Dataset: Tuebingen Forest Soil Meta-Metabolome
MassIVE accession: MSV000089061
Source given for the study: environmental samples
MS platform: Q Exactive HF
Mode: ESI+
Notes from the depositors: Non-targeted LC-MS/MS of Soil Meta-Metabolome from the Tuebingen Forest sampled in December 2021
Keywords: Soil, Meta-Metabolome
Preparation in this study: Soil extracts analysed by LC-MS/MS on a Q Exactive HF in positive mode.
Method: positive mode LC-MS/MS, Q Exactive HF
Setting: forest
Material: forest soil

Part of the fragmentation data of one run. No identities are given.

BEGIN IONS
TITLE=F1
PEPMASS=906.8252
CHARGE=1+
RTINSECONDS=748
74.0969 9
90.9771 40
158.9640 49
226.9513 100
227.9545 4
294.9379 6
362.9256 19
430.9138 8
END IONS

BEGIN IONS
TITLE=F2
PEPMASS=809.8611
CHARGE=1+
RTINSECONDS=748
74.0970 51
90.9770 74
129.9875 100
158.9638 54
197.9752 27
216.8632 11
216.8885 26
226.9514 81
265.9620 81
303.3365 9
END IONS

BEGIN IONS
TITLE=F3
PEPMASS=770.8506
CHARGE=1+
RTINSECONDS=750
74.0970 4
90.9771 64
158.9640 60
226.9513 100
227.9550 4
362.9261 10
END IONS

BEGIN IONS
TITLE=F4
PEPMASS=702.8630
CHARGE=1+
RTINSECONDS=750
74.0971 4
89.0603 5
90.9771 73
158.9641 61
226.9513 100
227.9546 5
362.9266 6
END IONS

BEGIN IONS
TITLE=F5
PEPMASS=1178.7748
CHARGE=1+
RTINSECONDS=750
90.9771 24
158.9640 37
226.9513 100
294.9383 5
362.9262 28
430.9135 27
498.9008 6
566.8898 5
END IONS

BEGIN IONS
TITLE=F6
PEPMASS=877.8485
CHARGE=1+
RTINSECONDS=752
62.9824 8
74.0970 61
90.9770 66
129.9875 66
158.9639 52
197.9749 24
226.9511 100
265.9620 98
362.9255 15
401.9375 12
END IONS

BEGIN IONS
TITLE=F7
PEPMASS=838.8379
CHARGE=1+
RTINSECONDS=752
74.0970 6
90.9771 49
158.9640 52
226.9513 100
294.9390 5
362.9257 17
430.9143 5
END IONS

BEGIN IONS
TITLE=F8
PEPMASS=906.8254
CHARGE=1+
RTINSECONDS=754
74.0969 6
90.9771 44
158.9639 50
226.9512 100
294.9392 5
362.9257 20
430.9135 8
END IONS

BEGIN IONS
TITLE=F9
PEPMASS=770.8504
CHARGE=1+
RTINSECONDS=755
90.9771 67
158.9641 60
226.9514 100
227.9547 4
362.9261 11
END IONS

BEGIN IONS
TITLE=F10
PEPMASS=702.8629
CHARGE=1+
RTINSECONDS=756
74.0970 4
89.0603 4
90.9771 74
158.9641 61
226.9514 100
227.9546 5
362.9263 5
END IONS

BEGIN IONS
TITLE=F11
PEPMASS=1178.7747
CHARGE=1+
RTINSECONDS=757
90.9771 28
158.9639 37
226.9513 100
227.9546 5
294.9384 6
362.9258 27
430.9128 30
498.9000 6
END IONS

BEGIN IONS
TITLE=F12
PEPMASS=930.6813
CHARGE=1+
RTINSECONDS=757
74.0969 51
211.1111 9
225.1273 10
253.1584 43
267.1740 100
268.1795 34
269.1889 28
329.2110 16
597.3918 20
598.3954 11
END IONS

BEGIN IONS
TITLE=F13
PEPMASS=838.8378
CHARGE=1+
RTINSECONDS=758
74.0970 5
90.9771 46
158.9640 50
226.9513 100
294.9385 5
362.9261 19
430.9138 5
END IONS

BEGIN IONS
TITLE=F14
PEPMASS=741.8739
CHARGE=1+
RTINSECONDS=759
62.9821 12
74.0970 27
90.9770 84
129.9876 100
158.9641 58
191.1783 8
197.9745 26
226.9279 6
226.9513 80
265.9619 97
END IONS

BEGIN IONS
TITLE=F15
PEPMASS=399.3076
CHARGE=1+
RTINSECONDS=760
62.9823 23
74.0970 10
85.9982 7
90.9771 40
129.9876 100
158.9637 11
197.9754 11
217.9168 7
399.3089 56
END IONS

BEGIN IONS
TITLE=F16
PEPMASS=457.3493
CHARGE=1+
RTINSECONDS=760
55.9279 2
74.0970 18
81.0689 2
90.9773 4
129.9879 5
184.8891 6
185.8881 3
457.3516 100
END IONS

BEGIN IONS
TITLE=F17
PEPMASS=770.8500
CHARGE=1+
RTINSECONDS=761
90.9770 65
158.9639 59
226.9512 100
362.9254 9
END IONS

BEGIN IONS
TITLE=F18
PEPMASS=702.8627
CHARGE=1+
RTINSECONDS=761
89.0602 5
90.9771 71
158.9640 59
226.9512 100
362.9256 5
END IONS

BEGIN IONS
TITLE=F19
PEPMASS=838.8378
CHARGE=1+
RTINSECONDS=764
74.0970 4
90.9771 50
158.9640 53
226.9513 100
227.9547 4
294.9381 5
362.9261 17
430.9132 4
END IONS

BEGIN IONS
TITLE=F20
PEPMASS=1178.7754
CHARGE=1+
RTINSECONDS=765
90.9771 26
158.9640 37
226.9514 100
294.9385 5
362.9262 31
430.9135 29
498.9013 7
END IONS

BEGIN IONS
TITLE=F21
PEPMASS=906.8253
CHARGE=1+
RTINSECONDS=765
74.0970 7
90.9771 45
158.9640 48
226.9513 100
227.9548 5
294.9393 6
362.9259 20
430.9137 9
END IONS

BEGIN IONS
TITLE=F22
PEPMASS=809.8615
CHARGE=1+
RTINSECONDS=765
57.0704 8
62.9823 11
74.0970 39
90.9771 72
129.9876 99
158.9639 53
197.9749 24
226.9513 91
265.9622 100
401.9349 8
END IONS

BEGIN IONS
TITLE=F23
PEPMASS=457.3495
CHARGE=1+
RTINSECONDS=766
74.0970 21
80.9484 3
90.9769 4
113.8521 2
129.9878 6
184.8895 6
224.8612 3
252.8770 3
303.3288 9
457.3516 100
END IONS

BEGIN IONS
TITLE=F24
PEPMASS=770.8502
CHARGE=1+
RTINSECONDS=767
90.9770 64
158.9639 59
216.8586 5
226.9512 100
227.9544 4
294.9395 4
362.9252 10
END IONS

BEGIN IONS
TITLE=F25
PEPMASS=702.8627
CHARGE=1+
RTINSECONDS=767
89.0601 4
90.9770 75
158.9639 63
226.9512 100
227.9543 4
362.9258 4
END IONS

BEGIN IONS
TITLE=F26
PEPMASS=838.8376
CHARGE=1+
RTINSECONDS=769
74.0970 4
90.9771 54
158.9641 53
226.9514 100
294.9390 6
362.9263 17
430.9139 5
END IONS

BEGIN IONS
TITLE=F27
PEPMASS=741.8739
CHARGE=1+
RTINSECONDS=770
62.9823 7
74.0971 21
90.9771 79
95.0860 5
129.9877 96
158.9641 50
197.9753 24
226.9280 5
226.9514 70
265.9620 100
END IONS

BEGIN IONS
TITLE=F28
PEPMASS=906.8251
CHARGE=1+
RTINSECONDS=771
74.0969 5
90.9770 45
158.9640 47
226.9512 100
294.9385 7
362.9257 19
430.9137 8
END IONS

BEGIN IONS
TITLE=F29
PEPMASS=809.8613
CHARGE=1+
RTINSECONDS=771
62.9822 13
74.0970 41
81.0705 7
90.9771 71
129.9876 90
158.9640 57
197.9751 20
226.9511 92
265.9622 100
401.9345 8
END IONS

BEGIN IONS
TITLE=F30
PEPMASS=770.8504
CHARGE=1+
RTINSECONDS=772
90.9771 64
158.9640 57
226.9512 100
227.9548 4
362.9261 10
END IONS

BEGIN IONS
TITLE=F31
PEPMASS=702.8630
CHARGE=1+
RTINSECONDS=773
89.0600 4
90.9771 72
158.9640 63
226.9513 100
227.9548 5
362.9253 6
END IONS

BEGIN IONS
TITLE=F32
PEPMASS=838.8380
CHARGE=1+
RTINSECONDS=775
74.0970 5
90.9771 48
158.9640 50
226.9513 100
294.9383 5
362.9260 17
430.9145 5
END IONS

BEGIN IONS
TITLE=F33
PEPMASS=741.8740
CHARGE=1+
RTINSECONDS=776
57.0705 5
62.9822 13
74.0971 18
90.9772 73
129.9877 100
158.9641 54
197.9750 29
217.2764 26
226.9516 75
265.9623 88
END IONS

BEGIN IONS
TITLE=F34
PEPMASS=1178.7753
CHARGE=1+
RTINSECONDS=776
90.9771 26
158.9640 39
226.9514 100
227.9545 5
294.9387 5
362.9260 28
430.9132 26
498.9003 5
END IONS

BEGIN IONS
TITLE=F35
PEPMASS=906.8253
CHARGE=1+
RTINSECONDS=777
74.0970 4
90.9771 48
158.9641 53
226.9514 100
294.9389 6
362.9264 21
430.9135 9
END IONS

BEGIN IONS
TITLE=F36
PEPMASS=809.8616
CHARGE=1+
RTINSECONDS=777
57.0705 8
62.9824 9
74.0969 40
90.9771 66
129.9876 77
158.9641 46
197.9754 21
217.7971 23
226.9514 84
265.9620 100
END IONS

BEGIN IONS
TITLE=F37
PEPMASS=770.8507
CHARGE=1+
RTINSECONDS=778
90.9771 67
158.9640 61
226.9513 100
227.9550 4
294.9387 4
362.9260 10
END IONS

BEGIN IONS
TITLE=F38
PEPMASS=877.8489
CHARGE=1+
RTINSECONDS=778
62.9823 10
74.0970 42
90.9771 78
129.9876 70
158.9640 65
197.9743 21
226.9514 100
265.9621 95
362.9260 10
401.9372 16
END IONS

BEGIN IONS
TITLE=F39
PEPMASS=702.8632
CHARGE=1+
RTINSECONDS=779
89.0601 4
90.9771 71
158.9640 62
226.9512 100
362.9262 6
END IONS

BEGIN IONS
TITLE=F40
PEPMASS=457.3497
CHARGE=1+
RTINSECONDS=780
57.0704 3
64.9777 3
74.0970 21
90.9772 3
129.9873 6
184.8884 6
224.0571 3
303.3229 4
415.0986 2
457.3518 100
END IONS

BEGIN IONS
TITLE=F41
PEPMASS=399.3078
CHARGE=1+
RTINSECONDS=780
62.9823 24
74.0968 9
85.9981 8
90.9771 48
129.9876 100
158.9638 10
197.9744 12
219.8241 6
399.3085 59
END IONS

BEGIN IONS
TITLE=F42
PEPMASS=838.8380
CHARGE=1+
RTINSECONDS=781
90.9771 49
158.9640 51
226.9513 100
294.9387 5
362.9261 17
430.9127 5
END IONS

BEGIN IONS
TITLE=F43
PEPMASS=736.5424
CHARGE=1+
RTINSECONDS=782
57.0705 14
74.0970 100
75.1003 5
236.1490 13
439.2032 5
495.2651 7
END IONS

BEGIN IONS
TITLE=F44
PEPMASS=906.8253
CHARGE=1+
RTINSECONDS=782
74.0970 4
90.9771 46
158.9640 51
226.9513 100
294.9396 5
362.9260 19
430.9129 8
END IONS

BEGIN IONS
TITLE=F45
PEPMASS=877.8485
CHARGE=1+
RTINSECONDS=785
74.0970 48
90.9772 57
129.9877 75
158.9643 52
197.9756 22
226.9510 100
265.9620 98
266.9654 11
362.9255 12
401.9362 15
END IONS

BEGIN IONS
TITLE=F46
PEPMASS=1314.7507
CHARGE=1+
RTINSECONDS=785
90.9771 19
158.9639 30
226.9513 100
294.9389 6
362.9257 26
430.9142 27
498.9012 10
566.8844 6
END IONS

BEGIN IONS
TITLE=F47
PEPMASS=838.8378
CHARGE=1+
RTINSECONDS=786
74.0969 4
90.9771 48
158.9640 52
226.9513 100
227.9546 5
294.9388 5
362.9255 18
430.9143 4
END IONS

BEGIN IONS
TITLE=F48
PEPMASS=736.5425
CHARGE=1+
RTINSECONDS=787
57.0705 14
74.0970 100
75.1003 5
236.1489 12
439.2028 4
495.2654 7
END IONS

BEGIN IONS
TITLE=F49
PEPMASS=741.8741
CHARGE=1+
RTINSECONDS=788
62.9823 10
74.0969 24
90.9771 74
129.9877 100
158.9640 53
197.9744 21
226.9278 6
226.9513 72
265.9622 91
266.9653 10
END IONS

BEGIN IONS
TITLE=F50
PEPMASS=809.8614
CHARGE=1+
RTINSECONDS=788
74.0970 33
90.9771 63
129.9876 90
158.9640 49
197.9754 24
226.9514 80
265.9623 100
266.9658 9
303.3133 8
401.9348 10
END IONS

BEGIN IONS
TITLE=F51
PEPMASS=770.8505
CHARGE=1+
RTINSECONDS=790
90.9771 66
158.9641 56
226.9513 100
227.9547 4
362.9261 10
END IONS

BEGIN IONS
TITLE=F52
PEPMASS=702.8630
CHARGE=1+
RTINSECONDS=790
89.0603 5
90.9771 76
158.9640 61
226.9513 100
227.9546 4
362.9262 5
END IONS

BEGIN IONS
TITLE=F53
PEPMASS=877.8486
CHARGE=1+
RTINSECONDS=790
74.0970 43
90.9770 58
129.9877 78
158.9638 56
197.9752 19
226.9514 99
265.9621 100
303.3210 11
362.9237 13
401.9351 13
END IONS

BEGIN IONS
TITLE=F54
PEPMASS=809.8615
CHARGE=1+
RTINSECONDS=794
62.9824 9
74.0970 27
90.9772 81
129.9877 89
158.9641 54
197.9753 21
226.9517 100
265.9623 90
266.9651 9
303.3286 12
END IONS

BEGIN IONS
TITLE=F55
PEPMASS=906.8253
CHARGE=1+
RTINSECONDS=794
90.9771 43
158.9640 48
226.9514 100
294.9391 5
362.9261 19
430.9133 8
END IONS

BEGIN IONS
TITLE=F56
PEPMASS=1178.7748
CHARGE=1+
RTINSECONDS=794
90.9771 27
158.9641 39
226.9514 100
294.9388 6
362.9261 29
430.9137 27
498.8997 6
END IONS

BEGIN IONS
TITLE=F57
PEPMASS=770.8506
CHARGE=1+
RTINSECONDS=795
90.9771 63
158.9640 60
226.9513 100
227.9548 4
362.9259 11
END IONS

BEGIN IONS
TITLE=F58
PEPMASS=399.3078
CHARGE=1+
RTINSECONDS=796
62.9824 27
74.0971 9
85.9982 8
90.9772 42
129.9877 100
158.9643 9
197.9750 12
399.3091 55
END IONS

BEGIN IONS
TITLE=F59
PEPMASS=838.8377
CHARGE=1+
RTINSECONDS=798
74.0971 4
90.9771 49
158.9640 50
217.0210 4
226.9513 100
294.9387 5
362.9261 19
430.9136 6
END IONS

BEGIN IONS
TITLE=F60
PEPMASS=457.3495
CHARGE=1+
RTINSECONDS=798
57.0707 2
74.0971 21
90.9771 5
129.9883 7
175.9651 2
184.8899 9
223.8570 3
252.8748 2
344.9414 2
457.3517 100
END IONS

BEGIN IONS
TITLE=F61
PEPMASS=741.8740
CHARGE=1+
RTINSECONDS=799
57.0706 10
62.9825 10
74.0970 52
90.9771 75
129.9876 100
158.9641 49
197.9749 23
226.9512 67
265.9620 85
266.9674 6
END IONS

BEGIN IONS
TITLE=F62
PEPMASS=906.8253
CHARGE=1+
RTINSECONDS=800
74.0970 4
90.9771 46
158.9640 51
226.9513 100
227.9544 4
294.9387 5
362.9259 19
430.9139 9
END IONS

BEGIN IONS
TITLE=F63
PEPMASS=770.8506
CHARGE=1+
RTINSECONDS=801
90.9771 62
158.9640 55
226.9513 100
227.9552 5
294.9386 4
362.9262 10
END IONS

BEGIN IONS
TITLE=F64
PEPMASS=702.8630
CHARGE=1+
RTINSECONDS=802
90.9771 72
158.9640 60
226.9513 100
362.9261 6
END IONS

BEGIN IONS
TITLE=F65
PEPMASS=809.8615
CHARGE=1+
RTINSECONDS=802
74.0970 25
90.9771 74
129.9876 91
158.9640 59
197.9743 20
226.9514 89
265.9625 100
266.9655 9
303.3012 8
303.3427 16
END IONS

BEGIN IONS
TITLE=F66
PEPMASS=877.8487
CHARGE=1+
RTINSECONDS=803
74.0970 46
90.9772 65
129.9877 84
158.9639 49
197.9753 24
226.9281 7
226.9516 98
265.9623 100
362.9258 15
401.9369 15
END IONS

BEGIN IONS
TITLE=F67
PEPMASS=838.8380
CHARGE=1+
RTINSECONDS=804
74.0970 5
90.9771 50
158.9641 53
226.9513 100
294.9393 5
362.9262 18
430.9138 5
END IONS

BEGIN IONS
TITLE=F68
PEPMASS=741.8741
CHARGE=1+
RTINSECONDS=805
57.0705 14
62.9823 8
74.0969 80
75.1002 8
90.9771 79
129.9875 100
158.9641 47
197.9752 28
226.9513 76
265.9621 94
END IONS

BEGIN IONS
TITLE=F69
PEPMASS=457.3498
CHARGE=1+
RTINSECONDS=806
51.9109 3
74.0971 17
90.9772 4
129.9878 6
184.8887 6
252.8748 3
457.3507 100
END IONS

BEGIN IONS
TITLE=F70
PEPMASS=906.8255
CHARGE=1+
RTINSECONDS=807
74.0970 5
90.9771 46
158.9640 52
226.9513 100
294.9386 5
362.9260 20
430.9134 8
END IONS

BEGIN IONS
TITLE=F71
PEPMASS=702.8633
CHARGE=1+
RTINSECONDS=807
89.0601 4
90.9771 72
158.9640 63
226.9513 100
227.9543 4
362.9254 5
END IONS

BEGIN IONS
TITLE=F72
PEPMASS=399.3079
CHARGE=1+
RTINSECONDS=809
62.9824 24
74.0970 9
85.9980 5
90.9771 44
129.9877 100
158.9641 11
197.9751 11
265.9629 4
399.3091 53
END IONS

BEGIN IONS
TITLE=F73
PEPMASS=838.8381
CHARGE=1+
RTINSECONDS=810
74.0970 5
90.9771 50
158.9641 50
217.0184 4
226.9514 100
294.9397 5
362.9262 19
430.9135 5
END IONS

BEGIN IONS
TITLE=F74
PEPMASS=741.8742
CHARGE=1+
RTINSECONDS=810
57.0706 13
62.9825 12
74.0970 72
90.9771 72
129.9877 100
158.9642 56
197.9753 24
226.9514 70
265.9623 91
266.9655 7
END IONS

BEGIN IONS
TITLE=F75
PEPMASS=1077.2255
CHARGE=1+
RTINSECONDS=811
90.9771 56
95.0861 7
158.9640 50
226.9512 100
239.2375 6
294.9388 5
362.9259 16
430.9147 20
498.8990 6
913.6104 5
END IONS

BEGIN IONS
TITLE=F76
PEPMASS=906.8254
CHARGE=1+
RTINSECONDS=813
90.9771 45
158.9641 50
226.9514 100
227.9549 4
294.9385 6
362.9262 22
430.9138 8
END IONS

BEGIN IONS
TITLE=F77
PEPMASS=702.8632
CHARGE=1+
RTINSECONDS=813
90.9771 75
158.9641 65
226.9514 100
227.9549 4
362.9265 6
END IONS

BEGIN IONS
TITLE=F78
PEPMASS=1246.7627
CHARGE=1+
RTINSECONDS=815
90.9771 24
158.9641 36
226.9513 100
294.9388 6
362.9261 30
430.9135 32
498.9011 9
566.8887 5
END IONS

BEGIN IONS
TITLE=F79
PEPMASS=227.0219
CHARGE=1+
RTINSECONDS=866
55.0549 40
57.0707 56
69.0704 64
83.0859 41
86.0969 44
97.1011 39
113.9636 57
131.9745 38
210.9904 44
227.0205 100
END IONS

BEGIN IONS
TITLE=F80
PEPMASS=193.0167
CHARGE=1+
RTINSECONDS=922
81.0703 67
93.0702 64
95.0859 62
107.0859 77
119.0855 85
121.1013 68
133.1015 61
149.0450 65
149.0954 100
167.0554 70
END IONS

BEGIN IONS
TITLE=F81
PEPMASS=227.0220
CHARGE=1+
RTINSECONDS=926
55.0548 60
57.0340 35
57.0704 100
69.0704 77
81.0698 45
83.0859 45
95.0861 33
97.1017 46
121.1014 55
171.0801 36
END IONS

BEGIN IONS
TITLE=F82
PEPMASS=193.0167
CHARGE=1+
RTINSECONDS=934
81.0701 47
93.0698 84
95.0856 58
105.0700 55
107.0856 92
133.1009 53
135.1167 58
149.0446 48
167.0549 100
193.0165 48
END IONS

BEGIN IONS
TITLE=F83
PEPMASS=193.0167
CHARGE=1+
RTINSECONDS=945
57.0706 74
73.0471 73
81.0702 79
93.0704 87
95.0857 100
107.0857 79
119.0857 76
121.1012 65
135.1164 74
167.0554 99
END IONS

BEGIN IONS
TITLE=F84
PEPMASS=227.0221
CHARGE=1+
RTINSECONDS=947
55.0548 58
57.0705 85
69.0705 100
81.0705 40
83.0859 44
95.0859 32
97.1013 30
145.1013 36
185.1325 35
225.2003 37
END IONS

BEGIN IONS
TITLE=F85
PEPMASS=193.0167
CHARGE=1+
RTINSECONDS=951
57.0704 73
73.0472 63
93.0703 85
95.0859 100
107.0854 73
121.1009 51
135.0805 55
135.1165 56
149.0585 66
167.0551 85
END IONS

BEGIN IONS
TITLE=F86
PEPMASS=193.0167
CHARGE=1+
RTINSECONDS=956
81.0703 71
93.0701 68
95.0860 97
107.0856 79
119.0855 57
121.1015 54
135.1167 58
149.0595 57
167.0553 100
193.0179 55
END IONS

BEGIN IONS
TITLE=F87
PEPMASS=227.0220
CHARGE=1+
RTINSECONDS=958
55.0548 49
57.0706 54
69.0703 100
71.0861 53
72.0447 30
83.0861 68
85.1015 34
95.0859 61
97.1016 33
116.1071 48
END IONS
